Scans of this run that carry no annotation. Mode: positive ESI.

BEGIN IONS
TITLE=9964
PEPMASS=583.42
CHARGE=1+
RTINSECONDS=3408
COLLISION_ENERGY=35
209.10 13
221.21 13
261.26 14
273.19 7
275.27 13
299.19 9
311.28 10
319.33 8
359.33 12
365.29 12
375.28 12
377.34 11
385.28 12
391.27 15
397.45 11
411.42 8
415.41 29
429.30 10
431.48 8
465.48 8
483.28 11
490.87 13
491.53 26
507.42 14
525.47 15
541.50 14
564.72 9
565.47 100
END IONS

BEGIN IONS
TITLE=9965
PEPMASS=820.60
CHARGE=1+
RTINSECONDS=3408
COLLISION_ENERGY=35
284.36 14
337.27 38
338.20 31
339.66 8
361.26 20
483.07 22
495.32 49
521.40 12
549.58 27
565.82 13
605.86 12
624.08 18
624.74 23
641.45 20
642.37 100
680.65 8
684.30 12
696.46 10
705.66 12
707.51 12
717.54 13
732.68 12
743.37 10
754.51 17
772.68 11
785.58 19
803.10 27
804.06 27
END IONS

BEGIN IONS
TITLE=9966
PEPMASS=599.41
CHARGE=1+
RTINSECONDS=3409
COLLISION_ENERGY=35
203.16 4
207.21 3
209.23 4
221.16 17
222.25 7
299.36 3
364.32 4
365.31 4
377.28 7
378.38 4
390.36 3
391.35 5
401.41 3
415.30 3
416.44 3
441.38 9
442.39 7
493.50 3
494.46 5
507.36 65
508.38 100
526.45 3
539.32 8
540.45 7
563.36 10
564.43 14
581.40 32
582.52 44
END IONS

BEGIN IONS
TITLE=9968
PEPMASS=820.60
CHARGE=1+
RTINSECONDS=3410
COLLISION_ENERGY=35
287.33 2
337.32 47
339.43 2
361.37 4
499.42 3
549.55 3
623.49 16
641.43 100
767.54 1
785.25 10
803.05 3
END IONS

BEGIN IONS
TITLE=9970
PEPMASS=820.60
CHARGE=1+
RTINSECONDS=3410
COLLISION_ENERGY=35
295.38 12
337.22 72
338.32 20
495.22 31
503.32 12
525.38 11
549.38 33
550.46 21
564.47 17
596.98 16
624.70 17
641.81 31
642.50 82
648.43 13
649.57 23
679.47 44
680.50 100
717.72 12
729.30 12
747.02 13
754.61 26
761.44 12
777.53 16
788.77 17
789.48 47
803.52 60
804.47 17
812.05 23
END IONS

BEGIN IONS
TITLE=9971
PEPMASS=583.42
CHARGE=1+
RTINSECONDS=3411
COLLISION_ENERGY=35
197.22 8
209.29 10
221.15 10
247.16 8
261.24 9
299.14 9
311.31 9
359.35 9
365.31 12
375.26 11
377.34 12
385.51 12
391.39 11
397.43 10
405.30 11
415.34 25
425.16 11
429.47 11
430.57 57
431.41 29
443.53 33
483.28 13
491.39 25
507.46 17
525.49 12
541.41 14
564.74 18
565.39 100
END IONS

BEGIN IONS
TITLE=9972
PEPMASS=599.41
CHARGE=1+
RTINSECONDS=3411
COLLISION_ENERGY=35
209.26 5
221.14 13
222.28 6
352.25 5
365.21 5
378.40 5
391.35 5
392.31 4
416.20 4
421.49 4
428.78 4
441.33 5
442.34 8
494.43 4
507.32 46
508.39 100
538.34 6
539.31 11
540.35 27
541.34 5
546.48 4
554.03 5
563.46 5
564.41 12
576.87 11
581.41 23
582.50 53
590.76 8
END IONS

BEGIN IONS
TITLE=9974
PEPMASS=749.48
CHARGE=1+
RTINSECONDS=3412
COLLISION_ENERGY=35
277.18 2
313.35 3
351.26 3
577.31 2
587.41 1
589.38 52
590.43 17
607.34 86
608.36 27
713.48 2
729.52 2
730.60 20
731.28 100
732.26 37
END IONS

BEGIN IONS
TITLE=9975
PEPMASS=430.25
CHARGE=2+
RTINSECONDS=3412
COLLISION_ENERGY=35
177.07 1
203.20 4
211.09 2
263.02 2
269.31 1
287.18 13
299.17 6
310.81 2
335.21 3
337.31 9
348.42 2
349.25 2
358.39 5
359.26 19
360.49 20
361.18 76
401.91 2
408.58 3
411.65 3
420.65 3
421.31 3
499.21 100
500.28 11
501.35 2
523.22 7
573.17 31
597.16 2
697.50 2
END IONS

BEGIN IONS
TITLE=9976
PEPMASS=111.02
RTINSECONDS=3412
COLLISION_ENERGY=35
90.57 100
99.38 19
110.93 2
END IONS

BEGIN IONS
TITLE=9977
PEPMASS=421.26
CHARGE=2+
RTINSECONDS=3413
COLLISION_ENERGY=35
319.29 13
320.37 2
337.27 5
338.26 1
340.41 1
343.28 100
344.30 13
411.98 1
445.31 2
481.14 1
499.25 26
500.21 5
523.19 3
END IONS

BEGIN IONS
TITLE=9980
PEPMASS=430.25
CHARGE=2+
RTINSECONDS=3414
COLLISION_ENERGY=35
203.26 3
263.21 2
286.67 2
287.30 10
299.10 3
334.25 3
335.28 8
337.22 6
348.47 4
358.42 31
359.24 54
360.39 19
361.22 56
362.23 10
363.14 6
388.63 2
419.99 4
421.04 2
499.22 100
500.26 23
501.33 4
523.25 8
524.39 3
571.27 2
573.20 17
574.18 4
575.25 3
597.12 2
END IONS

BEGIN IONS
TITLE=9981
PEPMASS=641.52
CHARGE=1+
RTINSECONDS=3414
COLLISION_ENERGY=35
267.21 4
269.34 4
285.27 6
287.35 11
337.28 12
339.38 6
361.37 4
397.37 2
433.33 3
451.42 3
461.51 3
473.26 3
475.45 3
489.40 4
497.41 3
499.41 4
503.32 4
515.36 4
529.41 5
531.50 8
543.43 5
549.44 45
557.51 6
567.45 11
571.36 2
595.48 4
605.37 6
623.46 100
END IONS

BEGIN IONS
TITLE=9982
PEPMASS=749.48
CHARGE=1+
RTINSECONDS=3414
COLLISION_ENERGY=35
277.18 2
313.32 3
351.32 4
577.33 2
589.38 65
590.35 1
607.30 93
608.37 3
713.48 3
730.66 26
731.30 100
END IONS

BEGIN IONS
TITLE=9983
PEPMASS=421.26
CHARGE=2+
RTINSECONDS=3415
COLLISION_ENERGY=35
319.23 14
320.28 2
337.29 5
340.31 2
343.27 100
344.37 13
383.69 1
412.25 2
445.40 2
463.31 1
499.23 28
500.18 6
523.24 3
END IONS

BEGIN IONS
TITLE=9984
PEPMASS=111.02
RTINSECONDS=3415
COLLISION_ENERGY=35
90.61 100
98.84 2
99.47 16
110.88 2
END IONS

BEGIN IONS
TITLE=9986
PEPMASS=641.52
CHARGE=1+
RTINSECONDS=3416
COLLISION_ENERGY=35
241.25 4
267.38 4
269.29 6
285.31 6
287.09 10
337.22 20
338.57 3
339.38 6
475.38 4
489.40 4
497.43 38
498.46 14
499.45 3
503.48 4
515.40 3
529.33 5
531.49 7
532.47 3
543.40 7
549.47 38
550.50 12
557.37 4
567.40 13
568.49 6
605.46 6
621.49 5
623.44 100
624.52 28
END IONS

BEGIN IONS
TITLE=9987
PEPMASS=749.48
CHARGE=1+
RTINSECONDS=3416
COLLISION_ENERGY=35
277.24 2
313.28 3
351.23 3
577.33 1
589.35 44
607.33 70
608.34 2
713.30 2
731.18 100
END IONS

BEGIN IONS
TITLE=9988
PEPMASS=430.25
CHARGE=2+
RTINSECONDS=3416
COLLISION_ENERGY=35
176.92 3
203.14 3
287.19 9
298.33 2
299.28 4
335.33 9
336.25 7
337.17 7
348.65 7
349.46 2
357.45 2
359.14 67
360.24 43
361.16 56
381.13 2
411.19 2
412.04 2
420.63 6
421.41 2
499.21 100
500.28 34
501.25 6
523.22 11
524.34 3
572.08 3
573.29 22
597.27 2
697.56 2
END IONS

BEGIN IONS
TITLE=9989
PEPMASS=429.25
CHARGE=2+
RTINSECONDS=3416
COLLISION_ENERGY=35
177.12 3
287.32 1
298.26 2
334.22 4
335.26 14
337.31 3
341.16 2
348.27 10
357.40 6
358.42 40
359.24 100
361.32 1
369.19 1
387.19 2
399.12 2
401.14 2
406.29 1
407.44 2
411.29 2
419.64 5
420.35 5
481.24 2
499.20 80
500.32 4
523.20 9
557.22 2
571.24 4
761.26 1
END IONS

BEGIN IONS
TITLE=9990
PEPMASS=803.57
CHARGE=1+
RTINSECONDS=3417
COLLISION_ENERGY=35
337.40 9
349.18 6
485.15 6
499.22 9
503.17 6
546.87 23
639.17 8
641.58 69
642.54 6
651.09 5
653.46 6
660.75 9
661.88 13
662.64 24
679.15 18
705.61 27
725.65 7
731.37 15
741.08 21
748.66 16
749.41 28
757.24 6
759.19 70
760.53 17
767.57 23
784.63 5
785.25 100
794.49 5
END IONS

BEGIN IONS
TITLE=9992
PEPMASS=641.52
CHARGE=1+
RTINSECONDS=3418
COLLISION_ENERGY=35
241.26 5
269.39 5
285.37 9
287.15 9
337.24 20
339.34 8
359.33 4
361.35 4
459.44 5
463.39 4
473.47 4
475.49 4
491.00 4
497.43 44
498.38 17
499.34 5
529.41 5
531.39 10
543.45 6
549.47 46
550.55 19
557.38 8
567.30 16
568.54 5
605.67 4
622.51 6
623.45 100
624.48 32
END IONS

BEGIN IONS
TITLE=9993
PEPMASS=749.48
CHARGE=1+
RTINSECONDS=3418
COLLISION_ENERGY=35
277.30 2
313.31 3
351.25 4
589.38 51
590.34 1
607.23 85
608.32 1
713.38 2
730.49 12
731.23 100
END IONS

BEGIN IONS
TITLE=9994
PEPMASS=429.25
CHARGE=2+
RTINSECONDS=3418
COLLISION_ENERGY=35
147.00 2
177.03 5
309.47 1
334.30 4
335.24 14
337.30 2
341.15 3
347.39 1
348.32 9
357.18 4
358.32 27
359.22 100
361.45 2
388.01 1
401.22 3
406.13 1
408.07 1
409.26 1
411.06 4
419.60 2
420.30 7
445.35 1
499.21 75
500.27 5
523.30 8
571.27 3
595.32 2
761.07 2
END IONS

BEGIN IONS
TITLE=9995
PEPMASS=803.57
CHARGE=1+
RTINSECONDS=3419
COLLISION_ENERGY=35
337.32 9
413.16 6
501.76 6
503.13 6
546.99 31
623.41 8
639.66 6
641.51 95
662.56 19
674.74 12
675.90 7
679.20 31
681.75 7
705.40 16
707.53 8
725.48 15
731.31 9
739.75 7
741.13 21
749.23 56
750.15 9
757.40 13
759.19 89
760.19 20
760.82 10
767.47 30
785.32 100
793.85 11
END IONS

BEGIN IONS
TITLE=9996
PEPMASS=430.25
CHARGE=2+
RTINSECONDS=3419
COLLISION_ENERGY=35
146.92 3
177.05 4
287.26 7
299.33 2
301.38 2
335.20 12
336.27 7
337.27 5
342.10 3
348.71 14
359.24 100
360.24 68
361.19 40
388.62 3
401.52 2
407.18 2
409.59 2
411.45 2
420.16 4
420.97 7
499.26 99
500.26 44
501.31 6
523.14 7
524.43 6
571.26 2
572.20 2
573.28 10
END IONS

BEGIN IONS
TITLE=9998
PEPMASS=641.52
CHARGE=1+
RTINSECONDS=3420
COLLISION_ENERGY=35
269.30 6
285.28 7
287.29 16
337.30 22
339.34 10
361.30 5
451.48 5
459.27 5
475.43 6
489.39 5
497.38 55
498.41 23
499.50 5
503.55 6
515.62 5
529.31 7
531.47 8
543.42 10
549.39 49
550.56 19
557.51 11
567.46 13
568.62 5
605.54 6
621.58 6
622.79 15
623.49 100
624.45 36
END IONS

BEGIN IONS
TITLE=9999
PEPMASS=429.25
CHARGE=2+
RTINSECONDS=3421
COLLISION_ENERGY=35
146.99 2
177.05 3
285.27 1
334.35 2
335.30 13
341.17 1
348.17 9
357.33 4
358.41 14
359.21 100
361.32 2
388.03 1
401.31 2
407.91 1
411.23 3
420.09 5
447.12 1
481.33 1
497.37 1
499.23 69
500.19 3
523.24 8
571.21 3
595.27 2
747.04 1
761.08 1
END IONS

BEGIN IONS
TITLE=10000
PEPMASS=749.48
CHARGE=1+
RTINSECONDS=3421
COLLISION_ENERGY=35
277.30 2
313.42 3
351.35 4
587.63 1
589.32 54
590.43 2
607.33 79
608.36 2
713.42 2
730.67 19
731.30 100
END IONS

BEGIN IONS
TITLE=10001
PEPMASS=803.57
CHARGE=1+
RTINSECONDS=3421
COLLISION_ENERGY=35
305.42 5
345.61 9
423.11 7
503.17 27
505.22 7
547.13 26
553.36 5
576.96 5
641.42 48
659.58 9
660.93 10
661.82 12
662.66 14
678.22 6
679.28 32
683.41 6
705.49 21
707.47 7
725.47 10
731.38 8
739.21 7
741.40 22
749.42 32
757.29 8
759.17 25
760.27 6
767.60 44
785.36 100
END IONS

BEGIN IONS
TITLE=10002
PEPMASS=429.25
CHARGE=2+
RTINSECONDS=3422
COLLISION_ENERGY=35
176.96 2
287.11 1
335.26 13
336.27 2
341.02 2
348.35 8
357.26 1
359.18 100
360.21 11
361.34 1
401.37 1
409.42 1
411.38 2
420.28 3
421.03 1
499.17 63
500.25 12
523.19 6
524.17 2
571.13 3
595.21 1
747.18 1
775.37 1
END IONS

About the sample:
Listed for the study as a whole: Physcomitrium patens, blank sample
Mass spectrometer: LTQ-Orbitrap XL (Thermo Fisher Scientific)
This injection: organism: Physcomitrium patens; treatment: 15N treatment; tissue: gametophore; strain: Gransden
Title: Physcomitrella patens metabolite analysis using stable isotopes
